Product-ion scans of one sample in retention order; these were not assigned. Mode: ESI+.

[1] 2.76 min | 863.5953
m/z = 264.1072, 305.2121, 421.1952, 769.5858, 857.5789, 863.5962
rel. int. = 6, 9, 12, 6, 6, 999

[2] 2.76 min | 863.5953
m/z = 166.0754, 220.2154, 309.1233, 351.1697, 421.2095, 422.1964, 584.3258, 750.2672, 798.4962, 863.5969
rel. int. = 16, 6, 9, 13, 15, 6, 8, 6, 6, 999

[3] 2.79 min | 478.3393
m/z = 71.0859, 112.1190, 135.0768, 135.1056, 247.1764, 248.1846, 288.1803, 298.2634, 312.2126, 478.3400
rel. int. = 50, 67, 106, 192, 293, 52, 63, 76, 60, 999

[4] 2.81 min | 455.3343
m/z = 67.0531, 92.0614, 130.0527, 134.0663, 294.1380, 296.2124
rel. int. = 609, 700, 753, 999, 215, 636

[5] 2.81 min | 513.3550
m/z = 121.1064, 243.0638, 256.2595, 275.1667, 361.2452, 411.2910, 420.2353, 455.3324, 473.2803, 513.3542
rel. int. = 23, 15, 25, 19, 24, 26, 20, 14, 14, 999

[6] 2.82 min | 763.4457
m/z = 364.2369, 365.2432, 763.4455
rel. int. = 999, 177, 260

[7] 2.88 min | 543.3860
m/z = 60.9057, 179.0010, 532.2284, 540.4645, 543.3871
rel. int. = 12, 18, 7, 5, 999

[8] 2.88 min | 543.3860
m/z = 427.2910, 526.3854, 543.3887
rel. int. = 20, 5, 999

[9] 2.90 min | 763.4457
m/z = 364.2390, 365.2408, 763.4478
rel. int. = 999, 249, 369

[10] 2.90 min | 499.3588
m/z = 123.0772, 137.0601, 158.9629, 185.1251, 186.1242, 243.1170, 399.2331, 411.2968, 443.3300, 499.3571
rel. int. = 114, 43, 28, 292, 98, 94, 128, 107, 93, 999

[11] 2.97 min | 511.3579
m/z = 237.2183, 283.1478, 319.9807, 363.2277, 374.3057, 511.3588
rel. int. = 61, 24, 12, 12, 22, 999

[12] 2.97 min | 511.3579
m/z = 111.0397, 142.9460, 230.0800, 246.1731, 259.1815, 276.1691, 307.2284, 409.0839, 469.3555, 511.3579
rel. int. = 73, 14, 23, 26, 22, 49, 34, 36, 36, 999

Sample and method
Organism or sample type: Antarctic bacteria
Mass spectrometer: Agilent QTOF
Preparation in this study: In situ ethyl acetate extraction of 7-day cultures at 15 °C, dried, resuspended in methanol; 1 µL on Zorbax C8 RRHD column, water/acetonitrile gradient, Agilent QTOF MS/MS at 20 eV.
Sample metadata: medium: SCA; treatment: sodium nitroprusside (SNP)
Title: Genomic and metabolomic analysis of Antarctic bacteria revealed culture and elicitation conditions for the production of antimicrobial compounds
